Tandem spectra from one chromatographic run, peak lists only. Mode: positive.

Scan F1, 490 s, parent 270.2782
Product m/z | I
84.0648 | 3
98.0978 | 5
215.8840 | 5
270.2774 | 100

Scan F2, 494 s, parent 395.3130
Product m/z | I
81.0701 | 11
83.0883 | 8
119.0829 | 10
152.1003 | 7
225.1605 | 6
242.1166 | 5
271.1952 | 7
280.1219 | 8
358.1238 | 6
361.8324 | 10
379.3009 | 8
393.1989 | 11
393.3203 | 8
395.3102 | 100

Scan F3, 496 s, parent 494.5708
Product m/z | I
98.1020 | 2
111.1140 | 2
173.0035 | 3
189.1632 | 2
238.0803 | 2
285.7971 | 2
299.7971 | 2
340.0870 | 2
371.2351 | 2
375.1925 | 2
412.1427 | 4
433.3232 | 2
434.3327 | 2
435.3404 | 3
451.8214 | 3
467.3632 | 2
491.3602 | 3
491.6853 | 2
492.3597 | 2
492.5361 | 7
494.5652 | 100

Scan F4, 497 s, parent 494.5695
Product m/z | I
79.0542 | 3
89.0590 | 3
98.9846 | 4
165.2049 | 4
184.2124 | 3
191.1753 | 3
199.1720 | 3
207.1704 | 3
227.2018 | 4
255.2160 | 3
267.1306 | 4
284.2674 | 4
378.3539 | 4
388.1526 | 3
406.1416 | 3
432.9720 | 3
433.3277 | 4
435.3606 | 2
439.0915 | 2
466.3880 | 3
492.5455 | 4
494.5654 | 100

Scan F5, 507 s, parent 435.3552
Product m/z | I
98.9843 | 100
100.9878 | 4
116.9914 | 9
164.0772 | 4
189.0873 | 4
196.9806 | 4
197.0077 | 3
197.1405 | 4
198.9730 | 3
213.0065 | 4
215.9864 | 4
217.1925 | 4
223.1153 | 3
232.0139 | 3
367.7438 | 3
372.7949 | 4
377.7429 | 6
432.3716 | 5
433.2985 | 14

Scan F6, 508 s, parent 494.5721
Product m/z | I
95.0860 | 2
98.9835 | 4
113.1369 | 3
133.0753 | 2
185.1161 | 3
239.1457 | 2
240.0364 | 2
243.2965 | 2
265.1464 | 2
267.1769 | 2
270.3199 | 2
283.1726 | 2
299.0938 | 2
313.2953 | 1
373.3538 | 3
413.3123 | 3
461.7964 | 3
489.9070 | 1
491.2617 | 2
492.5445 | 3
494.5677 | 100

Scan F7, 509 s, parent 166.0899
Product m/z | I
105.0444 | 17
124.0862 | 100
149.0745 | 12

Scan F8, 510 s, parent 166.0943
Product m/z | I
86.0428 | 3
120.0786 | 5
124.0862 | 49
125.0697 | 6
125.0896 | 8
147.0876 | 4
153.0729 | 3
166.0965 | 100

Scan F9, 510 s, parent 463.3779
Product m/z | I
85.1032 | 46
98.9844 | 68
108.0869 | 68
124.0506 | 59
161.0462 | 44
175.1494 | 64
205.1045 | 44
223.0642 | 44
225.0388 | 31
227.2004 | 100
285.0135 | 41
298.0793 | 34
302.1475 | 58
320.3014 | 31
338.3867 | 53
347.1849 | 34
405.2339 | 31
419.1990 | 41
420.2186 | 32
427.3494 | 31
445.3748 | 61
461.3875 | 31

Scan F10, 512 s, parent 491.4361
Product m/z | I
89.0612 | 31
125.1277 | 23
133.0883 | 41
141.1649 | 30
177.1091 | 21
181.1319 | 38
185.1549 | 25
186.9802 | 17
217.1959 | 27
239.1415 | 39
253.2813 | 17
255.2317 | 37
266.1661 | 17
311.2977 | 100
312.3121 | 41
322.8690 | 19
341.3046 | 25
362.4310 | 28
365.7751 | 15
397.2527 | 19
488.2840 | 18
491.4393 | 68

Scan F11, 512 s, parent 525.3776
Product m/z | I
98.9861 | 8
132.0694 | 8
175.1300 | 5
208.9139 | 6
224.1061 | 5
233.2160 | 7
244.1508 | 8
247.2430 | 7
279.2332 | 5
285.1736 | 6
313.1869 | 6
316.2704 | 8
476.4187 | 6
484.8745 | 14
520.7666 | 6
521.4395 | 8
522.5050 | 5
522.6013 | 51
523.2891 | 10
523.6067 | 45
525.3764 | 100

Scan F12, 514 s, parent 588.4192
Product m/z | I
87.0435 | 19
133.0878 | 13
165.1074 | 9
183.1717 | 12
199.1702 | 9
219.1239 | 8
227.1983 | 100
228.2039 | 11
229.9180 | 6
242.9187 | 7
291.2120 | 6
310.3141 | 7
329.9543 | 11
345.3579 | 8
411.9900 | 6
413.9917 | 8
523.5062 | 8
552.5147 | 6
558.0204 | 25
585.4309 | 50
586.0505 | 24
586.4382 | 44

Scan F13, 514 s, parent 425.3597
Product m/z | I
87.0451 | 4
137.0977 | 5
223.1077 | 6
239.1451 | 3
239.1867 | 4
264.2315 | 3
285.0810 | 3
384.7436 | 3
419.7361 | 2
423.2830 | 3
425.3597 | 100

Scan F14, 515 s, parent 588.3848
Product m/z | I
89.0628 | 6
117.0921 | 7
164.1963 | 3
199.1614 | 9
204.0011 | 5
216.1691 | 4
227.1991 | 42
227.2330 | 3
227.9223 | 3
254.9262 | 4
257.1875 | 3
274.9297 | 3
276.1585 | 3
310.3140 | 4
311.2979 | 12
329.9755 | 4
558.0139 | 11
585.4362 | 4
585.8997 | 10
586.0345 | 16
586.4083 | 12
588.3855 | 100

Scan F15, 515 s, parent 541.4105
Product m/z | I
89.0599 | 10
117.0931 | 7
125.1221 | 8
142.0250 | 8
175.1283 | 6
186.1242 | 10
203.1248 | 7
205.1212 | 6
223.0698 | 9
227.2100 | 9
256.2377 | 5
257.1391 | 7
260.1479 | 7
282.2716 | 13
283.2830 | 10
295.2285 | 7
300.3183 | 8
328.2041 | 7
424.9799 | 6
488.3615 | 7
539.8490 | 6
541.4057 | 100

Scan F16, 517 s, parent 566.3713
Product m/z | I
87.0470 | 6
103.0361 | 6
115.0751 | 6
117.0907 | 6
119.0883 | 7
131.0665 | 7
161.1335 | 6
183.1761 | 9
217.1291 | 7
226.2083 | 9
227.1974 | 50
281.2888 | 11
282.2791 | 28
309.2780 | 8
310.3101 | 17
311.3054 | 9
363.3812 | 6
370.7138 | 6
449.8167 | 6
563.8989 | 10
564.3979 | 8
566.3716 | 100

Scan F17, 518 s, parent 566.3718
Product m/z | I
145.0970 | 2
177.1010 | 2
183.1711 | 4
199.1351 | 2
199.1676 | 2
227.2003 | 20
228.2051 | 4
279.6967 | 3
282.2800 | 8
283.2780 | 4
310.3121 | 4
311.3046 | 4
327.3336 | 3
369.1047 | 2
492.3695 | 2
496.5681 | 2
509.3391 | 2
523.7634 | 2
563.3786 | 2
563.9004 | 3
564.3761 | 3
566.3723 | 100

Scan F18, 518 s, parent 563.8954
Product m/z | I
153.1317 | 10
183.1775 | 14
227.1976 | 100
228.2038 | 12
242.2877 | 8
265.1587 | 10
282.2762 | 19
283.2616 | 16
299.3170 | 10
310.3042 | 16
311.3114 | 12
351.3159 | 8
362.7806 | 9
391.3597 | 9
518.3152 | 8
560.4221 | 22
560.5003 | 9
561.3271 | 59
561.4458 | 10
561.9261 | 8
562.3302 | 23
563.9001 | 37

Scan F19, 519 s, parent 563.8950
Product m/z | I
87.0431 | 23
171.1410 | 50
199.1700 | 26
204.1561 | 15
227.1591 | 14
227.2027 | 100
255.2311 | 35
281.3115 | 25
282.2754 | 51
283.2570 | 21
310.3090 | 44
327.3371 | 13
333.1671 | 13
427.3368 | 19
499.9166 | 12
555.3797 | 13
558.3679 | 14
561.3253 | 26
561.3953 | 14
561.5117 | 12
562.3418 | 15
563.8906 | 66

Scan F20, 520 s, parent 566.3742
Product m/z | I
135.1158 | 4
143.1036 | 4
177.1177 | 4
205.1991 | 3
227.1989 | 13
233.1761 | 4
253.9733 | 4
259.1222 | 3
282.2774 | 21
300.3078 | 4
310.3076 | 19
311.2950 | 6
327.2801 | 3
339.2500 | 5
418.2444 | 4
458.8093 | 5
557.2882 | 4
563.3258 | 5
563.3760 | 5
563.8875 | 4
564.3863 | 5
566.3716 | 100

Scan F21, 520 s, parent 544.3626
Product m/z | I
104.0703 | 3
118.0966 | 3
135.0980 | 4
175.1360 | 5
186.1245 | 4
213.1268 | 3
215.1208 | 3
215.1421 | 7
219.1551 | 3
221.1365 | 4
224.9768 | 3
227.2012 | 55
247.8293 | 4
255.2249 | 5
282.1824 | 3
283.2920 | 3
291.2251 | 5
313.2057 | 4
438.7313 | 4
443.8503 | 4
542.3862 | 6
544.3578 | 100

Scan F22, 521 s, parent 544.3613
Product m/z | I
81.0324 | 10
109.1069 | 6
117.0864 | 7
161.1340 | 5
173.1505 | 4
199.1644 | 4
215.1469 | 5
227.1992 | 11
233.1716 | 6
235.1990 | 5
255.2383 | 6
292.2326 | 5
303.1351 | 5
348.6846 | 5
380.4297 | 5
459.2739 | 4
494.0077 | 6
508.3488 | 4
517.6050 | 7
541.3649 | 8
542.3770 | 4
544.3579 | 100

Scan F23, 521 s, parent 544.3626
Product m/z | I
107.9157 | 3
117.0923 | 10
171.1370 | 5
186.1199 | 4
227.1986 | 5
228.2086 | 6
240.8818 | 4
255.2247 | 3
261.0548 | 3
264.8457 | 3
271.1592 | 6
275.1122 | 4
321.2445 | 4
367.9483 | 4
380.2414 | 4
399.3860 | 4
435.3198 | 5
503.3046 | 4
542.3431 | 4
542.3829 | 9
542.6269 | 4
544.3591 | 100

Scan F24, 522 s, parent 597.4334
Product m/z | I
87.0452 | 2
117.0931 | 1
158.1205 | 1
173.1510 | 1
173.1877 | 1
206.1316 | 1
214.1633 | 1
227.1978 | 1
310.3142 | 1
311.2961 | 1
312.3085 | 1
355.3014 | 1
442.2908 | 1
519.5350 | 1
541.1349 | 1
542.6817 | 1
553.5004 | 1
567.4632 | 1
594.3906 | 1
594.6113 | 1
595.2506 | 1
597.4319 | 100

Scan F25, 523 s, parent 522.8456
Product m/z | I
83.0881 | 20
89.0607 | 20
98.9866 | 18
175.1324 | 16
193.1998 | 17
208.9104 | 16
227.0401 | 17
227.2002 | 36
228.2074 | 25
257.2325 | 14
296.8234 | 17
321.1319 | 21
423.1821 | 16
459.7974 | 15
467.1531 | 16
503.4815 | 15
515.4725 | 23
520.3670 | 25
520.5237 | 13
520.5768 | 38
521.3030 | 15
522.8443 | 100

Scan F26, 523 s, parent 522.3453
Product m/z | I
83.0896 | 9
98.9812 | 6
140.9599 | 6
179.0951 | 6
227.2024 | 11
242.2489 | 8
242.2888 | 7
267.0011 | 8
271.2613 | 7
274.2116 | 7
283.2454 | 9
356.0932 | 6
408.0709 | 6
416.0307 | 6
423.1483 | 6
429.2651 | 8
448.0846 | 6
481.3547 | 11
507.4292 | 12
514.1339 | 6
520.5724 | 13
522.3469 | 100

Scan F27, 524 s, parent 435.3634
Product m/z | I
98.9847 | 100
99.0802 | 3
99.9915 | 4
113.1262 | 3
116.9952 | 8
159.0779 | 4
197.0130 | 7
198.9903 | 5
201.0022 | 4
210.9832 | 3
216.0018 | 3
229.0008 | 8
232.0125 | 2
237.1434 | 2
267.1490 | 4
312.2191 | 3
354.1139 | 3
432.3626 | 3
433.1816 | 3
433.2959 | 12
433.3446 | 4
435.3642 | 3

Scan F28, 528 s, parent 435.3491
Product m/z | I
89.0604 | 2
98.9842 | 100
107.0713 | 3
116.9954 | 11
123.1170 | 2
142.9909 | 4
183.9846 | 2
186.2154 | 2
196.0076 | 2
196.8465 | 2
196.9866 | 2
197.0102 | 3
198.0198 | 2
199.0036 | 2
213.0022 | 3
214.9902 | 3
229.0014 | 2
267.1775 | 5
281.1035 | 2
351.8070 | 2
432.8731 | 2
433.2699 | 4

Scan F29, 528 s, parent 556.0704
Product m/z | I
81.0329 | 11
117.0900 | 100
124.0871 | 8
137.1259 | 8
139.0478 | 8
146.1126 | 11
157.1199 | 15
175.1311 | 16
176.1349 | 15
186.1252 | 52
215.1401 | 9
233.1727 | 22
273.1674 | 9
291.2190 | 19
296.2669 | 9
349.2601 | 10
447.2851 | 9
553.3462 | 13
553.4105 | 84
554.3387 | 8
554.4129 | 58
554.5553 | 9

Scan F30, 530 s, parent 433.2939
Product m/z | I
97.1022 | 4
98.9856 | 100
116.9941 | 7
165.0547 | 4
180.9928 | 4
194.9968 | 7
197.0125 | 7
198.9884 | 14
213.0068 | 15
214.9909 | 5
227.2027 | 4
229.0073 | 6
231.0217 | 5
233.0017 | 4
244.0766 | 4
249.0798 | 4
252.7952 | 4
267.1765 | 5
325.1718 | 4
414.2823 | 5
431.3474 | 12
433.3002 | 27

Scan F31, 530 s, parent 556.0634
Product m/z | I
99.0841 | 12
116.0775 | 11
117.0905 | 100
146.1132 | 14
175.1333 | 40
176.1350 | 20
186.1280 | 40
216.1472 | 11
233.1735 | 27
242.2090 | 11
244.1647 | 14
273.1868 | 12
285.1623 | 11
291.2102 | 11
311.7118 | 14
317.8877 | 11
389.7765 | 12
430.2964 | 12
503.3090 | 15
553.3513 | 14
554.4226 | 24
554.4605 | 16

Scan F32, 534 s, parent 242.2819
Product m/z | I
85.1026 | 11
113.1317 | 2
200.2324 | 2
242.2835 | 100

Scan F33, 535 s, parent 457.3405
Product m/z | I
85.1015 | 5
109.1019 | 9
127.1096 | 6
175.0223 | 7
186.9956 | 7
190.8798 | 5
244.0096 | 5
289.1584 | 4
369.2311 | 5
395.2360 | 5
422.4099 | 5
423.3513 | 5
436.4110 | 5
454.3411 | 5
455.1636 | 7
457.3368 | 100

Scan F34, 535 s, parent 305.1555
Product m/z | I
80.0522 | 24
87.0423 | 10
115.0778 | 11
162.9097 | 10
163.0922 | 14
163.1480 | 9
169.0986 | 9
222.0938 | 11
248.1105 | 10
287.1493 | 8
303.1428 | 17
303.3141 | 14
305.1547 | 100

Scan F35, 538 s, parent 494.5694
Product m/z | I
98.9855 | 25
116.9940 | 3
153.0002 | 1
186.1231 | 1
188.0338 | 1
242.2442 | 1
243.2844 | 1
267.1670 | 4
269.1777 | 1
270.3156 | 1
271.3147 | 1
317.2937 | 1
329.8906 | 1
371.2471 | 1
375.6578 | 1
435.3554 | 8
438.2064 | 1
453.3682 | 1
454.2568 | 1
466.4082 | 2
492.5483 | 1
494.5651 | 100

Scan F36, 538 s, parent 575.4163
Product m/z | I
108.0864 | 16
117.0904 | 100
135.1003 | 17
139.0740 | 11
141.1690 | 10
148.0452 | 11
175.1312 | 39
178.8795 | 11
185.1170 | 10
186.1233 | 24
215.1479 | 38
221.1585 | 10
244.1603 | 17
291.2180 | 12
390.2607 | 12
410.4758 | 11
419.7906 | 10
507.3000 | 11
543.8897 | 10
573.3434 | 11
573.3805 | 11
575.4088 | 35

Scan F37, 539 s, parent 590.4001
Product m/z | I
81.0318 | 9
115.0768 | 10
117.0934 | 11
166.0891 | 8
186.1161 | 7
215.1437 | 22
216.1406 | 13
234.9416 | 8
283.0099 | 11
291.2012 | 9
302.2042 | 10
310.3079 | 34
443.3205 | 14
446.8045 | 8
559.0176 | 10
572.2783 | 8
587.4070 | 46
587.5523 | 18
588.4196 | 11
588.5886 | 9
588.8819 | 16
590.4034 | 100

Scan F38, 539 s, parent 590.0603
Product m/z | I
81.0308 | 8
108.0858 | 9
148.0840 | 7
198.0816 | 9
215.1535 | 11
233.1649 | 10
271.1526 | 7
302.2195 | 9
310.3097 | 14
313.2022 | 14
327.3539 | 8
332.2323 | 8
448.2794 | 10
587.2896 | 8
587.3745 | 13
587.5201 | 9
587.5543 | 9
587.8809 | 28
588.3461 | 8
588.4022 | 26
588.4573 | 9
590.0677 | 100

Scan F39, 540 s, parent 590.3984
Product m/z | I
117.0898 | 22
140.0912 | 9
154.1201 | 11
168.1229 | 10
227.2115 | 10
244.1651 | 10
255.2316 | 9
267.1840 | 16
289.9322 | 9
292.2158 | 9
310.3072 | 30
325.2111 | 9
419.1179 | 9
545.3681 | 10
577.6384 | 14
586.8693 | 10
587.3675 | 9
587.5379 | 18
588.3167 | 12
588.5543 | 16
588.8739 | 13
590.4003 | 100

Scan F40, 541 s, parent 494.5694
Product m/z | I
98.9844 | 31
116.0772 | 2
116.9942 | 1
230.1391 | 1
231.2009 | 1
236.2407 | 2
242.2852 | 4
255.2336 | 1
256.2370 | 1
267.1678 | 3
268.1768 | 2
270.3152 | 1
285.1783 | 1
289.1606 | 1
302.8201 | 2
329.1143 | 2
399.7850 | 1
435.3503 | 3
436.3586 | 3
457.3203 | 3
492.3067 | 1
494.5641 | 100

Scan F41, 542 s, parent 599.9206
Product m/z | I
87.0473 | 85
109.1043 | 23
117.0901 | 46
168.0763 | 25
186.1229 | 30
189.1656 | 27
203.1313 | 23
227.1968 | 90
228.2090 | 25
252.9820 | 23
255.2334 | 100
256.1608 | 23
256.2368 | 45
257.2382 | 31
297.2423 | 23
355.3042 | 25
360.2403 | 28
390.2584 | 23
403.2905 | 27
597.4612 | 27
597.5207 | 49
599.9263 | 90

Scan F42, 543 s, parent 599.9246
Product m/z | I
88.0376 | 33
90.9596 | 37
116.0727 | 36
133.0887 | 71
155.1470 | 49
166.0980 | 35
168.0801 | 36
169.0305 | 47
173.1545 | 35
182.1634 | 45
210.9965 | 44
228.1990 | 44
229.0021 | 33
255.2293 | 100
262.1693 | 33
266.8351 | 33
378.2686 | 49
389.0823 | 44
397.2713 | 44
423.3256 | 40
478.2552 | 47
566.8554 | 44

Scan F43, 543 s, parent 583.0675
Product m/z | I
117.0906 | 20
175.1304 | 15
186.1227 | 15
215.1438 | 8
227.2047 | 7
233.1732 | 13
247.8267 | 9
273.1889 | 17
280.2552 | 7
282.2743 | 16
303.2090 | 9
308.3015 | 9
311.2986 | 9
370.2284 | 8
387.2327 | 7
563.5416 | 9
564.5565 | 9
580.3899 | 100
580.5563 | 11
580.8870 | 64
581.2608 | 8
581.3866 | 14

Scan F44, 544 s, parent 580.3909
Product m/z | I
80.9498 | 4
81.0320 | 6
87.0438 | 6
98.9795 | 4
99.0832 | 4
117.0910 | 12
146.1159 | 4
186.1208 | 7
210.8891 | 4
227.1939 | 4
255.2375 | 6
273.1865 | 4
282.2767 | 9
293.6984 | 4
324.2900 | 6
389.2474 | 5
446.2827 | 4
535.5145 | 7
577.3884 | 4
577.9160 | 6
578.3911 | 5
580.3910 | 100

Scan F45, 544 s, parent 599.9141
Product m/z | I
87.0452 | 35
104.1226 | 43
115.0856 | 91
121.1042 | 28
133.0851 | 35
140.0551 | 28
164.1144 | 30
165.1359 | 28
166.0582 | 28
166.1010 | 100
186.1224 | 28
196.9968 | 30
201.1757 | 28
227.2016 | 55
255.2355 | 30
409.3170 | 30
411.3183 | 31
505.2992 | 48
581.2695 | 34
597.3331 | 30
597.4470 | 40
599.9226 | 45

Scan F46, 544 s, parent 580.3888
Product m/z | I
81.0318 | 7
87.0458 | 4
98.9846 | 4
99.0804 | 6
117.0922 | 14
153.1320 | 3
157.1030 | 3
175.1318 | 3
227.2010 | 4
255.2335 | 8
282.2798 | 4
283.2823 | 6
322.2063 | 3
325.8924 | 3
411.0471 | 4
473.7382 | 3
487.3164 | 4
561.3924 | 3
577.4554 | 4
577.9221 | 4
578.4088 | 4
580.3858 | 100

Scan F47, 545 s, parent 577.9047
Product m/z | I
81.0325 | 43
117.0885 | 77
143.0807 | 51
166.1315 | 47
186.1230 | 68
206.1436 | 44
211.2079 | 41
214.1362 | 43
227.2063 | 73
228.2006 | 53
233.1753 | 80
254.8511 | 46
255.2327 | 69
310.3112 | 45
324.2866 | 49
389.2520 | 43
423.8051 | 42
429.2944 | 74
477.3077 | 46
575.3770 | 100
575.4288 | 73
577.9073 | 76

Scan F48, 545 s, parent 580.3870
Product m/z | I
87.0464 | 4
98.9718 | 3
98.9863 | 9
175.1234 | 3
215.1464 | 4
255.2335 | 9
273.1848 | 6
280.2600 | 4
282.1864 | 4
282.2830 | 5
283.2841 | 5
435.3651 | 3
479.2238 | 3
520.6476 | 3
545.3720 | 3
563.5511 | 3
564.5291 | 3
577.3098 | 4
577.9106 | 6
578.3824 | 4
578.4232 | 5
580.3915 | 100

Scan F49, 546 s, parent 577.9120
Product m/z | I
99.0824 | 43
117.0892 | 83
166.1239 | 38
175.1342 | 64
185.1167 | 38
186.1207 | 45
200.1761 | 48
212.0379 | 56
215.1434 | 40
282.2784 | 47
283.2667 | 56
291.2140 | 42
302.7123 | 39
310.3150 | 57
315.2021 | 60
324.3030 | 51
390.2477 | 55
419.2481 | 42
439.2628 | 42
563.5599 | 47
575.3885 | 100
576.1119 | 50

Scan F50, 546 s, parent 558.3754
Product m/z | I
87.0453 | 10
90.9780 | 9
115.0770 | 5
117.0901 | 5
123.0917 | 4
124.0878 | 71
125.0879 | 14
126.0676 | 12
190.9006 | 5
227.2010 | 7
255.2303 | 8
283.2591 | 5
322.1915 | 5
353.0465 | 5
372.0764 | 5
431.3703 | 7
503.3293 | 12
555.3707 | 8
555.4661 | 7
555.9000 | 9
556.3686 | 9
558.3746 | 100

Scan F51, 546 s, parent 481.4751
Product m/z | I
83.0870 | 11
98.9867 | 46
117.0896 | 14
124.0801 | 11
128.1031 | 15
195.0086 | 12
223.1470 | 15
226.2157 | 58
243.2407 | 52
254.2467 | 44
275.1532 | 13
282.2771 | 100
283.1718 | 13
283.2832 | 16
284.2812 | 12
299.3177 | 11
313.1201 | 12
435.2032 | 12
435.3553 | 11
479.0016 | 14
479.3147 | 40
481.4798 | 98

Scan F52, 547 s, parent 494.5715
Product m/z | I
98.9864 | 17
116.9943 | 5
176.0807 | 1
176.9933 | 1
190.9026 | 1
205.1613 | 1
207.7932 | 1
216.1051 | 1
243.2838 | 1
260.8070 | 1
267.1721 | 6
363.1460 | 1
435.3592 | 5
436.3625 | 3
436.4621 | 1
453.3321 | 2
457.3402 | 2
458.8799 | 2
474.3189 | 2
477.1979 | 1
478.4838 | 1
494.5650 | 100

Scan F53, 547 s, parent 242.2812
Product m/z | I
85.1027 | 10
97.0982 | 3
135.0885 | 2
223.1675 | 3
242.2840 | 100

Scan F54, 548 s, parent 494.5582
Product m/z | I
75.0465 | 1
98.9847 | 20
108.0735 | 2
116.9783 | 1
135.0755 | 1
205.1053 | 1
242.2830 | 1
267.1751 | 6
303.3127 | 2
412.0345 | 2
435.3579 | 8
436.3643 | 2
436.3950 | 1
457.3463 | 3
481.2964 | 2
491.4274 | 1
491.5232 | 1
491.5617 | 1
492.0233 | 1
492.5515 | 3
493.0172 | 1
494.5653 | 100

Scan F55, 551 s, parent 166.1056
Product m/z | I
80.9513 | 5
84.0456 | 8
106.9122 | 4
108.9052 | 3
123.0809 | 2
124.0874 | 100
125.0793 | 11
135.0857 | 2
150.0631 | 2

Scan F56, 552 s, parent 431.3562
Product m/z | I
80.0330 | 5
85.1014 | 7
98.9852 | 100
129.0668 | 5
147.0830 | 6
151.0748 | 7
165.0889 | 5
167.0710 | 15
168.0774 | 5
191.0723 | 5
193.0937 | 6
207.1004 | 10
209.1136 | 5
231.1375 | 5
267.1728 | 8
283.0859 | 6
317.2527 | 5
428.3043 | 5
429.2899 | 13
429.3132 | 21
429.3710 | 5
431.3499 | 49

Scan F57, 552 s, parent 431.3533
Product m/z | I
85.1114 | 4
98.9843 | 89
111.1161 | 3
116.9934 | 11
119.0834 | 5
151.0773 | 7
161.0838 | 3
167.0684 | 33
189.0892 | 4
190.9016 | 9
193.0860 | 7
195.1047 | 3
203.1048 | 6
207.0987 | 9
208.1449 | 4
220.1080 | 3
249.1542 | 4
267.1727 | 9
277.1993 | 4
291.2986 | 3
429.2728 | 7
431.3488 | 100

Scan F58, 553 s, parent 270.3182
Product m/z | I
99.1196 | 7
205.1871 | 10
213.1159 | 5
230.1427 | 13
268.2589 | 9
270.3143 | 100

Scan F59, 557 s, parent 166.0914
Product m/z | I
83.0623 | 3
84.0441 | 3
85.0401 | 2
106.0645 | 3
108.0659 | 4
122.9045 | 3
124.0491 | 3
124.0872 | 100
125.0693 | 9
138.1037 | 4
148.0882 | 3
149.0891 | 2

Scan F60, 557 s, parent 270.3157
Product m/z | I
85.1012 | 4
101.0739 | 3
135.0448 | 6
166.0914 | 3
199.1019 | 5
270.3138 | 100

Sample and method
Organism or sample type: Homo sapiens
Instrument: maXis impact HD
Method: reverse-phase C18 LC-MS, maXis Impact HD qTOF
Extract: 90% ethanol-water
Material: stool (fecal swab)
Title: American Gut Phase 1 - Metabolomics
